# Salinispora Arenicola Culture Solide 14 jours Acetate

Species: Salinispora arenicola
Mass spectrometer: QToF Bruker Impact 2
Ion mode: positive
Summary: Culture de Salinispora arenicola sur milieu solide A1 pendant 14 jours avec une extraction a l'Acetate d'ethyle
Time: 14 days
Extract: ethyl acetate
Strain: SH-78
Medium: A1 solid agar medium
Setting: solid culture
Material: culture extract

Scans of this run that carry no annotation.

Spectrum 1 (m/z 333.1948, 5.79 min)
BIG PEAKS [over 30%] | 96.0803, 114.0912
MID-SIZE PEAKS [5 to 30%] | 115.0947, 226.1444, 244.1564
SMALL PEAKS [up to 5%] | 158.0591

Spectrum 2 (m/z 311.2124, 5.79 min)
BIG PEAKS [over 30%] | 114.0911
MID-SIZE PEAKS [5 to 30%] | 45.0335, 89.0597, 96.0806, 133.0862, 212.1287
SMALL PEAKS [up to 5%] | 55.0544, 59.0487, 69.0691

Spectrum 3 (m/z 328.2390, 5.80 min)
BIG PEAKS [over 30%] | 45.0333, 89.0596, 103.0752, 133.0864, 147.1027
MID-SIZE PEAKS [5 to 30%] | 59.0486, 98.9843, 175.0641, 177.1101, 191.1279

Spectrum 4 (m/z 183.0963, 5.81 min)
BIG PEAKS [over 30%] | 115.0541
MID-SIZE PEAKS [5 to 30%] | 116.0574, 141.0572, 142.0658, 168.0679
SMALL PEAKS [up to 5%] | 140.0488, 181.0739

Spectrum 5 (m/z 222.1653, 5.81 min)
BIG PEAKS [over 30%] | 163.1226
MID-SIZE PEAKS [5 to 30%] | 121.0758, 122.0841, 139.0865, 164.1268
SMALL PEAKS [up to 5%] | 133.0752

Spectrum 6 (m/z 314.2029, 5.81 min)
BIG PEAKS [over 30%] | 114.0913
MID-SIZE PEAKS [5 to 30%] | 96.0808, 115.0946, 212.1289
SMALL PEAKS [up to 5%] | 55.0540, 69.0694

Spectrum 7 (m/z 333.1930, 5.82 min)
BIG PEAKS [over 30%] | 96.0798, 114.0914
MID-SIZE PEAKS [5 to 30%] | 55.0547, 115.0952, 164.0914, 166.0855, 226.1430, 227.1474, 244.1564, 314.1559

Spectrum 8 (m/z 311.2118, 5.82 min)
BIG PEAKS [over 30%] | 96.0803, 114.0914
MID-SIZE PEAKS [5 to 30%] | 45.0332, 89.0590, 126.0901, 212.1278
SMALL PEAKS [up to 5%] | 69.0699, 133.0840, 296.1847

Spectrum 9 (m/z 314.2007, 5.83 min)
BIG PEAKS [over 30%] | 114.0913
MID-SIZE PEAKS [5 to 30%] | 55.0542, 69.0699, 96.0806, 115.0945
SMALL PEAKS [up to 5%] | 212.1288

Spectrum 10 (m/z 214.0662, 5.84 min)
BIG PEAKS [over 30%] | 118.0397, 136.0506
MID-SIZE PEAKS [5 to 30%] | 120.0558, 164.0450
SMALL PEAKS [up to 5%] | 137.0542, 212.1487

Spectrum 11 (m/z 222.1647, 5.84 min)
BIG PEAKS [over 30%] | 163.1227
MID-SIZE PEAKS [5 to 30%] | 121.0759, 122.0840, 139.0865, 164.1280
SMALL PEAKS [up to 5%] | 135.0928, 204.0674

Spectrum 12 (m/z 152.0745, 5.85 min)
BIG PEAKS [over 30%] | 93.0574, 119.0127
MID-SIZE PEAKS [5 to 30%] | 65.0387, 75.0229, 92.0250, 92.0497, 103.0182, 120.0205, 120.0442, 135.0444

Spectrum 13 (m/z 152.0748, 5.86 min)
BIG PEAKS [over 30%] | 93.0571, 119.0128
MID-SIZE PEAKS [5 to 30%] | 65.0389, 75.0225, 91.0542, 92.0253, 103.0178, 120.0201, 120.0450, 135.0440

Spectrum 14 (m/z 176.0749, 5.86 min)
BIG PEAKS [over 30%] | 130.0653
MID-SIZE PEAKS [5 to 30%] | 91.0544, 103.0542, 118.0652, 131.0682, 158.0610
SMALL PEAKS [up to 5%] | 77.0381

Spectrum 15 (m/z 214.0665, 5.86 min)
BIG PEAKS [over 30%] | 70.0649, 118.0400, 136.0503, 212.1475
MID-SIZE PEAKS [5 to 30%] | 71.0685, 86.0962, 98.0601, 120.0559, 164.0457, 184.1524

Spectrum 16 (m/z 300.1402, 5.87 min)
BIG PEAKS [over 30%] | 59.0487, 114.0913, 130.0652, 139.0864, 155.0809, 157.0753, 158.0600, 167.0815, 175.0869, 282.1237

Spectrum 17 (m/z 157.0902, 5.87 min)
BIG PEAKS [over 30%] | 111.0805, 130.0645
MID-SIZE PEAKS [5 to 30%] | 55.0540, 83.0858, 91.0544, 93.0707, 97.0074, 108.9578, 131.1171, 131.9746

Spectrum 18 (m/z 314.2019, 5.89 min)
BIG PEAKS [over 30%] | 96.0808, 114.0916
MID-SIZE PEAKS [5 to 30%] | 55.0542, 69.0698, 115.0944
SMALL PEAKS [up to 5%] | 296.1857

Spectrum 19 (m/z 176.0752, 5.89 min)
BIG PEAKS [over 30%] | 130.0650
MID-SIZE PEAKS [5 to 30%] | 91.0540, 103.0540, 118.0650, 131.0683, 158.0602

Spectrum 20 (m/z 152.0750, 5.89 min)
BIG PEAKS [over 30%] | 93.0571, 119.0127
MID-SIZE PEAKS [5 to 30%] | 65.0386, 75.0225, 91.0541, 92.0259, 103.0183, 120.0202, 120.0443, 135.0446

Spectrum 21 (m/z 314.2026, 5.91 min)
BIG PEAKS [over 30%] | 114.0914
MID-SIZE PEAKS [5 to 30%] | 55.0541, 69.0697, 96.0808, 115.0947

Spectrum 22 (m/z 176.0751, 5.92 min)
BIG PEAKS [over 30%] | 130.0650
MID-SIZE PEAKS [5 to 30%] | 91.0540, 103.0543, 117.0579, 118.0651, 131.0682, 133.0520, 158.0601
SMALL PEAKS [up to 5%] | 104.0495, 105.0573

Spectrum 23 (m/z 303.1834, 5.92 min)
BIG PEAKS [over 30%] | 96.0814, 97.0647, 105.0334, 114.0906, 123.1196, 283.1036, 283.1181, 301.1578, 301.1826, 301.2145

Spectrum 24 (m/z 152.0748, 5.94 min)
BIG PEAKS [over 30%] | 93.0573, 119.0128
MID-SIZE PEAKS [5 to 30%] | 65.0389, 75.0229, 91.0540, 92.0257, 103.0179, 120.0208, 120.0444, 135.0438

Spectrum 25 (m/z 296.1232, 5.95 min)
BIG PEAKS [over 30%] | 135.0661, 165.0222, 194.0499, 197.0375, 212.0599, 246.0808, 263.0836, 278.1070
MID-SIZE PEAKS [5 to 30%] | 174.0765, 260.0956

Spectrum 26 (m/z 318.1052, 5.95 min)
BIG PEAKS [over 30%] | 303.0752
MID-SIZE PEAKS [5 to 30%] | 96.0811, 114.0911, 115.0971, 116.0973, 176.0747, 304.0771, 304.0840, 316.1994, 316.2155

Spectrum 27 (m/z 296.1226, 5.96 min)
BIG PEAKS [over 30%] | 135.0662, 165.0232, 194.0495, 197.0378, 212.0605, 246.0808, 260.0945, 263.0827, 278.1056
MID-SIZE PEAKS [5 to 30%] | 214.1082

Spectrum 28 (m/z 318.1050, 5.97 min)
BIG PEAKS [over 30%] | 96.0812, 114.0917, 115.0948, 303.0757, 316.1984, 316.2099
MID-SIZE PEAKS [5 to 30%] | 97.0842, 116.0963, 184.1041, 304.0774

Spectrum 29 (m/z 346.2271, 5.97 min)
BIG PEAKS [over 30%] | 114.0911
MID-SIZE PEAKS [5 to 30%] | 96.0809, 115.0929, 225.1596, 226.1440, 244.1522, 344.2125
SMALL PEAKS [up to 5%] | 130.0908, 212.1277

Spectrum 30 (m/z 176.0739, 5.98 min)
BIG PEAKS [over 30%] | 130.0649
MID-SIZE PEAKS [5 to 30%] | 91.0542, 103.0544, 104.0501, 105.0576, 117.0573, 118.0646, 131.0697, 133.0523, 158.0611

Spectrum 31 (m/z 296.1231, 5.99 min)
BIG PEAKS [over 30%] | 96.0809, 135.0679, 165.0234, 194.0493, 197.0417, 212.0605, 246.0817, 247.0828, 263.0820, 278.1066

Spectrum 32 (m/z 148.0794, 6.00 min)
BIG PEAKS [over 30%] | 91.0539, 103.0543, 118.0655, 130.0650, 131.0486, 148.0755
MID-SIZE PEAKS [5 to 30%] | 77.0377, 104.0490, 132.0441, 133.0522

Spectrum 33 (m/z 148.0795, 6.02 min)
BIG PEAKS [over 30%] | 103.0541, 118.0648, 130.0652, 131.0490, 148.0756
MID-SIZE PEAKS [5 to 30%] | 77.0387, 91.0542, 105.0696, 132.0440, 133.0514

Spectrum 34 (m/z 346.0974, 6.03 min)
BIG PEAKS [over 30%] | 114.0918, 255.0648, 283.0605
MID-SIZE PEAKS [5 to 30%] | 96.0808, 211.0740, 227.0706, 257.0790, 284.0636, 300.0868, 328.0832

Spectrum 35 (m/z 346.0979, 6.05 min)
BIG PEAKS [over 30%] | 96.0811, 114.0912, 255.0658, 283.0597
MID-SIZE PEAKS [5 to 30%] | 227.0696, 244.1550, 257.0808, 284.0633, 300.0858, 310.0699

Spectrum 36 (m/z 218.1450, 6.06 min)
BIG PEAKS [over 30%] | 150.0775, 162.0776
MID-SIZE PEAKS [5 to 30%] | 69.0695, 108.0552, 133.0509, 151.0808
SMALL PEAKS [up to 5%] | 123.0668

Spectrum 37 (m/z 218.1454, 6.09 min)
BIG PEAKS [over 30%] | 150.0775
MID-SIZE PEAKS [5 to 30%] | 69.0705, 108.0560, 123.0660, 133.0509, 151.0800, 162.0777

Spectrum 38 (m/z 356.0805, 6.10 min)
BIG PEAKS [over 30%] | 311.0569
MID-SIZE PEAKS [5 to 30%] | 45.0334, 89.0591, 133.0870, 174.0540, 175.0615, 202.0851, 312.0534, 312.0657, 339.0451

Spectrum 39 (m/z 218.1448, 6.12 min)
BIG PEAKS [over 30%] | 150.0771, 162.0777
MID-SIZE PEAKS [5 to 30%] | 69.0695, 108.0553, 133.0509, 151.0801
SMALL PEAKS [up to 5%] | 123.0668

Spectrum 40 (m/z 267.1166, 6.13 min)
BIG PEAKS [over 30%] | 59.0489, 91.0555, 101.0606, 105.0351, 107.0528, 114.0891, 131.0864, 181.0773, 182.0882, 267.1140

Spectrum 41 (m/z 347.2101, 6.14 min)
BIG PEAKS [over 30%] | 114.0912
MID-SIZE PEAKS [5 to 30%] | 91.0533, 96.0807, 183.0994, 226.1430, 244.1534, 283.0577, 329.1976, 345.2130
SMALL PEAKS [up to 5%] | 231.0675

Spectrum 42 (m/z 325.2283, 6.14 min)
BIG PEAKS [over 30%] | 45.0335, 59.0485, 89.0597, 103.0755, 114.0911, 133.0856, 147.1008
MID-SIZE PEAKS [5 to 30%] | 87.0436, 101.0577, 107.0700

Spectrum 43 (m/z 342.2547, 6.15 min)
BIG PEAKS [over 30%] | 45.0334, 59.0488, 89.0596, 96.0802, 103.0752, 130.0867, 133.0859, 147.1012, 156.1019, 256.1327

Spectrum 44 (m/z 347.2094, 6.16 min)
BIG PEAKS [over 30%] | 96.0809, 114.0911
MID-SIZE PEAKS [5 to 30%] | 115.0941, 130.0877, 131.0909, 212.1268, 301.0751, 329.1938, 345.1856, 345.2106

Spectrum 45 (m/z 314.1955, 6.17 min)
BIG PEAKS [over 30%] | 96.0808, 114.0914, 314.1954
MID-SIZE PEAKS [5 to 30%] | 55.0539, 69.0698, 115.0950, 212.1279, 296.1851

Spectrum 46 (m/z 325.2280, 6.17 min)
BIG PEAKS [over 30%] | 45.0335, 59.0490, 89.0598, 103.0746, 114.0917, 133.0855, 147.1006
MID-SIZE PEAKS [5 to 30%] | 96.0811, 98.9848, 147.1101

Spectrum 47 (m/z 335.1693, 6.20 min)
BIG PEAKS [over 30%] | 128.0706, 205.1001, 317.1538
MID-SIZE PEAKS [5 to 30%] | 117.0367, 120.0489, 132.0475, 136.0613, 149.0740, 204.1249, 206.1045

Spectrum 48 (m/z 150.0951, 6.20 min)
BIG PEAKS [over 30%] | 105.0700
MID-SIZE PEAKS [5 to 30%] | 53.0382, 77.0388, 79.0541, 92.0495, 93.0567, 103.0547, 106.0730, 119.0128, 120.0442

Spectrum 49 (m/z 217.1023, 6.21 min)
BIG PEAKS [over 30%] | 118.0651, 130.0651, 157.0759, 175.0865
MID-SIZE PEAKS [5 to 30%] | 72.0441, 100.0392, 131.0680, 150.0775, 156.0680, 158.0600

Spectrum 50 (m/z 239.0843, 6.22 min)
BIG PEAKS [over 30%] | 106.0285, 114.0922, 239.0846
MID-SIZE PEAKS [5 to 30%] | 89.0625, 108.0834, 130.0631, 144.0421, 167.0702, 219.0196, 221.1325

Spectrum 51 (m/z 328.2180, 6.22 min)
BIG PEAKS [over 30%] | 96.0809, 114.0914
MID-SIZE PEAKS [5 to 30%] | 55.0536, 69.0701, 115.0950, 212.1284, 230.1384

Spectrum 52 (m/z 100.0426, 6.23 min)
BIG PEAKS [over 30%] | 58.0650, 72.9368, 74.0972, 87.0055
MID-SIZE PEAKS [5 to 30%] | 57.0359, 72.0432, 88.0239, 92.9827, 95.0178, 97.9891

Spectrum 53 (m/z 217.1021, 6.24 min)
BIG PEAKS [over 30%] | 118.0652, 130.0651, 157.0761, 175.0868
MID-SIZE PEAKS [5 to 30%] | 72.0444, 100.0395, 119.0683, 131.0680, 156.0679, 158.0601

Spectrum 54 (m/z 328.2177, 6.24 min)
BIG PEAKS [over 30%] | 96.0807, 114.0916
MID-SIZE PEAKS [5 to 30%] | 55.0542, 69.0697, 115.0949, 212.1277, 230.1387

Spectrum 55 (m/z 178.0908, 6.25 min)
BIG PEAKS [over 30%] | 106.0653, 117.0574, 134.0602
MID-SIZE PEAKS [5 to 30%] | 104.0499, 120.0449, 135.0665, 136.0760, 137.0471, 141.0418, 163.0633

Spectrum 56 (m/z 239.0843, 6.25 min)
BIG PEAKS [over 30%] | 67.0540, 86.9608, 93.0692, 96.0798, 100.1145, 114.0923, 130.0644, 135.0940, 144.0440, 193.1689

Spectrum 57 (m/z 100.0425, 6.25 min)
BIG PEAKS [over 30%] | 46.0584, 56.9652, 58.0642, 60.0449, 74.0974, 79.0174, 87.0042, 90.9466, 97.0099, 98.0067

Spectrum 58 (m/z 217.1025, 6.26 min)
BIG PEAKS [over 30%] | 118.0649, 130.0650, 157.0759, 175.0866
MID-SIZE PEAKS [5 to 30%] | 72.0440, 100.0392, 119.0676, 131.0686, 158.0600, 158.0790

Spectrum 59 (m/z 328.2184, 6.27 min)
BIG PEAKS [over 30%] | 96.0805, 114.0914
MID-SIZE PEAKS [5 to 30%] | 55.0540, 69.0696, 115.0944, 212.1290, 230.1388

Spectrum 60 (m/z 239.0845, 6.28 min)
BIG PEAKS [over 30%] | 91.0544, 105.0339, 126.0926, 130.0676, 144.0438, 147.0926, 177.1019, 179.1167, 197.0802, 237.1376

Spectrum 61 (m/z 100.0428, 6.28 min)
BIG PEAKS [over 30%] | 55.0155, 55.9336, 56.0474, 56.9642, 58.0649, 60.0437, 74.0961, 79.0182, 90.9467
MID-SIZE PEAKS [5 to 30%] | 95.9535

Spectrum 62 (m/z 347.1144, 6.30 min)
BIG PEAKS [over 30%] | 114.0912
MID-SIZE PEAKS [5 to 30%] | 69.0704, 96.0807, 139.0843, 212.1286, 226.1435, 244.1534
SMALL PEAKS [up to 5%] | 115.0951, 345.2099

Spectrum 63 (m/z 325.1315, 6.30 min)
BIG PEAKS [over 30%] | 96.0808, 114.0912
MID-SIZE PEAKS [5 to 30%] | 106.9981, 118.0322, 124.0249, 147.0570, 195.0615, 212.1287, 307.1201

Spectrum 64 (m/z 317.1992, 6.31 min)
BIG PEAKS [over 30%] | 114.0914, 125.0708, 195.0761
MID-SIZE PEAKS [5 to 30%] | 96.0790, 115.0951, 153.0656, 153.0721, 283.0638, 315.1716, 315.2020

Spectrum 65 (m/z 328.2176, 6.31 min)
BIG PEAKS [over 30%] | 96.0808, 114.0914
MID-SIZE PEAKS [5 to 30%] | 55.0542, 69.0697, 115.0946, 212.1284
SMALL PEAKS [up to 5%] | 310.2016

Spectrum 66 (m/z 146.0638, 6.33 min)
BIG PEAKS [over 30%] | 91.0542, 117.0571, 118.0649
MID-SIZE PEAKS [5 to 30%] | 65.0385, 89.0384, 90.0460, 92.0576, 119.0682

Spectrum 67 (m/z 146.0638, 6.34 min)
BIG PEAKS [over 30%] | 91.0543, 118.0652
MID-SIZE PEAKS [5 to 30%] | 65.0384, 89.0385, 90.0463, 92.0578, 117.0574, 119.0687
SMALL PEAKS [up to 5%] | 146.0599

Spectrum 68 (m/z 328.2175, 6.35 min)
BIG PEAKS [over 30%] | 96.0805, 114.0913
MID-SIZE PEAKS [5 to 30%] | 55.0541, 69.0697, 115.0944, 212.1277

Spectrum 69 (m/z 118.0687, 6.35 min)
BIG PEAKS [over 30%] | 91.0541, 118.0649
MID-SIZE PEAKS [5 to 30%] | 65.0383, 89.0383, 90.0461, 92.0578

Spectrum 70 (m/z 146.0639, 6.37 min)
BIG PEAKS [over 30%] | 91.0542, 118.0654
MID-SIZE PEAKS [5 to 30%] | 65.0384, 89.0385, 90.0462, 92.0576, 117.0574, 119.0689

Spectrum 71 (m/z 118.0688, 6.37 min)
BIG PEAKS [over 30%] | 91.0541, 118.0649
MID-SIZE PEAKS [5 to 30%] | 65.0384, 89.0383, 90.0461, 92.0576

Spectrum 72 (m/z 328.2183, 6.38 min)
BIG PEAKS [over 30%] | 96.0806, 114.0914
MID-SIZE PEAKS [5 to 30%] | 55.0542, 69.0697, 105.0696, 115.0955, 122.0965, 164.1071, 212.1282
SMALL PEAKS [up to 5%] | 309.1244

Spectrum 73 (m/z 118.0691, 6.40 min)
BIG PEAKS [over 30%] | 91.0542
MID-SIZE PEAKS [5 to 30%] | 65.0384, 89.0385, 90.0459, 92.0577

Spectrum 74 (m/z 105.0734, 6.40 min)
BIG PEAKS [over 30%] | 51.0226, 53.0384, 77.0388, 79.0541, 103.0542, 105.0701
MID-SIZE PEAKS [5 to 30%] | 50.0151, 95.0492
SMALL PEAKS [up to 5%] | 54.0425, 81.0332

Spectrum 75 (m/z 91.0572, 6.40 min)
BIG PEAKS [over 30%] | 65.0387, 91.0545
MID-SIZE PEAKS [5 to 30%] | 53.0014, 55.9340, 63.0230, 87.0046, 89.0375
SMALL PEAKS [up to 5%] | 50.0135, 51.0216, 62.0148

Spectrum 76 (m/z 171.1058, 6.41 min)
BIG PEAKS [over 30%] | 55.0543, 81.0700, 97.1020, 125.0960, 153.0900
MID-SIZE PEAKS [5 to 30%] | 95.0492, 97.0073, 107.0857, 111.0803, 169.0752

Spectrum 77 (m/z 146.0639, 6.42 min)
BIG PEAKS [over 30%] | 91.0543, 118.0652
MID-SIZE PEAKS [5 to 30%] | 65.0385, 89.0387, 90.0465, 92.0578, 117.0574, 119.0686
SMALL PEAKS [up to 5%] | 146.0600

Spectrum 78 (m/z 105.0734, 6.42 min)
BIG PEAKS [over 30%] | 51.0229, 53.0383, 79.0543, 95.0490, 103.0536, 105.0695
MID-SIZE PEAKS [5 to 30%] | 55.0177, 77.0386, 80.0580, 81.0324

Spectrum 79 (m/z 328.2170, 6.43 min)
BIG PEAKS [over 30%] | 96.0808, 114.0916
MID-SIZE PEAKS [5 to 30%] | 55.0541, 69.0698, 115.0951, 212.1283
SMALL PEAKS [up to 5%] | 241.1336, 310.2018

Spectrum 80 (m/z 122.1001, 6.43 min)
BIG PEAKS [over 30%] | 105.0698
MID-SIZE PEAKS [5 to 30%] | 53.0384, 79.0540, 95.0488, 103.0543, 105.0435, 106.0732
SMALL PEAKS [up to 5%] | 77.0379, 108.9567, 116.9649

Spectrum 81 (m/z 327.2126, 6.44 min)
BIG PEAKS [over 30%] | 96.0808, 114.0915
MID-SIZE PEAKS [5 to 30%] | 55.0541, 69.0698, 115.0948, 212.1279
SMALL PEAKS [up to 5%] | 310.2017

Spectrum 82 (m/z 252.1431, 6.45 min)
BIG PEAKS [over 30%] | 97.0648
MID-SIZE PEAKS [5 to 30%] | 79.0545, 98.0688, 156.0803

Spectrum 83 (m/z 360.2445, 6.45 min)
BIG PEAKS [over 30%] | 114.0915
MID-SIZE PEAKS [5 to 30%] | 96.0804, 111.0803, 115.0946, 226.1428, 244.1545

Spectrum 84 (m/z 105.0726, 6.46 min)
BIG PEAKS [over 30%] | 51.0228, 53.0385, 77.0377, 79.0544, 95.0480, 103.0538, 105.0698
MID-SIZE PEAKS [5 to 30%] | 54.0422, 70.0651, 81.0343

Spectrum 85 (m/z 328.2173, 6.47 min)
BIG PEAKS [over 30%] | 96.0808, 114.0918
MID-SIZE PEAKS [5 to 30%] | 55.0541, 69.0697, 115.0953

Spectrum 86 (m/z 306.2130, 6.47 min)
BIG PEAKS [over 30%] | 111.0807
MID-SIZE PEAKS [5 to 30%] | 93.0697, 95.0856, 109.0644, 110.0614, 121.0659, 123.0801, 123.1159, 138.0917, 179.1064

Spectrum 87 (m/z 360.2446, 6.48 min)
BIG PEAKS [over 30%] | 96.0809, 114.0918
MID-SIZE PEAKS [5 to 30%] | 69.0698, 111.0811, 115.0945, 226.1443, 244.1536
SMALL PEAKS [up to 5%] | 55.0540

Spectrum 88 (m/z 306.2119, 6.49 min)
BIG PEAKS [over 30%] | 111.0805
MID-SIZE PEAKS [5 to 30%] | 93.0697, 95.0854, 109.0653, 110.0611, 121.0648, 123.0800, 123.1174, 138.0913, 179.1068

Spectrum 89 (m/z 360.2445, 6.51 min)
BIG PEAKS [over 30%] | 114.0913
MID-SIZE PEAKS [5 to 30%] | 95.0857, 96.0804, 111.0808, 115.0942, 179.1047, 186.0906, 226.1440, 244.1545, 306.2054

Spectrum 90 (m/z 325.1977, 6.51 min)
BIG PEAKS [over 30%] | 96.0806, 114.0912
MID-SIZE PEAKS [5 to 30%] | 55.0540, 69.0699, 212.1275

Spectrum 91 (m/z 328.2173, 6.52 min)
BIG PEAKS [over 30%] | 96.0809, 114.0917
MID-SIZE PEAKS [5 to 30%] | 55.0541, 69.0697, 115.0952, 212.1284
SMALL PEAKS [up to 5%] | 81.0699, 194.1176, 230.1385

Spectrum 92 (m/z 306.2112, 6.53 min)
BIG PEAKS [over 30%] | 95.0855, 111.0805, 138.0912
MID-SIZE PEAKS [5 to 30%] | 93.0698, 109.0648, 110.0591, 112.0826, 121.0638, 123.0808, 179.1073

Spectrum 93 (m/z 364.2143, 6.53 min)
BIG PEAKS [over 30%] | 364.2090
MID-SIZE PEAKS [5 to 30%] | 81.0697, 98.9843, 101.0960, 199.0787, 225.1118, 306.1655, 362.1949, 362.2204, 362.2452

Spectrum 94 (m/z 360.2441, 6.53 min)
BIG PEAKS [over 30%] | 96.0807, 114.0914
MID-SIZE PEAKS [5 to 30%] | 55.0541, 115.0952, 186.0915, 187.0939, 226.1430, 244.1536, 358.1655
SMALL PEAKS [up to 5%] | 194.1167

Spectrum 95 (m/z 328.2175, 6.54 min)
BIG PEAKS [over 30%] | 96.0809, 114.0918
MID-SIZE PEAKS [5 to 30%] | 55.0541, 69.0697, 115.0950, 212.1285, 310.2015

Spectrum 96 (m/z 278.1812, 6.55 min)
BIG PEAKS [over 30%] | 174.0896, 189.1142, 202.1229, 218.1541, 260.1637, 260.1720
MID-SIZE PEAKS [5 to 30%] | 175.0991, 188.1067, 190.1222, 222.1481

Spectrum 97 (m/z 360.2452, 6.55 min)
BIG PEAKS [over 30%] | 114.0913
MID-SIZE PEAKS [5 to 30%] | 96.0809, 115.0949, 186.0920, 226.1430, 244.1546
SMALL PEAKS [up to 5%] | 174.0545

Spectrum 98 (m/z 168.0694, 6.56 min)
BIG PEAKS [over 30%] | 122.0599, 126.0552, 150.0546, 168.0656
MID-SIZE PEAKS [5 to 30%] | 53.0387, 81.0332, 94.0658, 96.0447, 151.0570
SMALL PEAKS [up to 5%] | 166.0323

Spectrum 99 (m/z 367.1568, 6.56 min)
BIG PEAKS [over 30%] | 83.0858, 98.9843, 101.0962, 151.0748, 169.0858, 199.0734
MID-SIZE PEAKS [5 to 30%] | 55.0545, 95.0491, 95.0856, 123.0806

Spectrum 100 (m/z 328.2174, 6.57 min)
BIG PEAKS [over 30%] | 96.0809, 114.0919
MID-SIZE PEAKS [5 to 30%] | 55.0541, 69.0697, 115.0951, 310.2012
SMALL PEAKS [up to 5%] | 212.1286
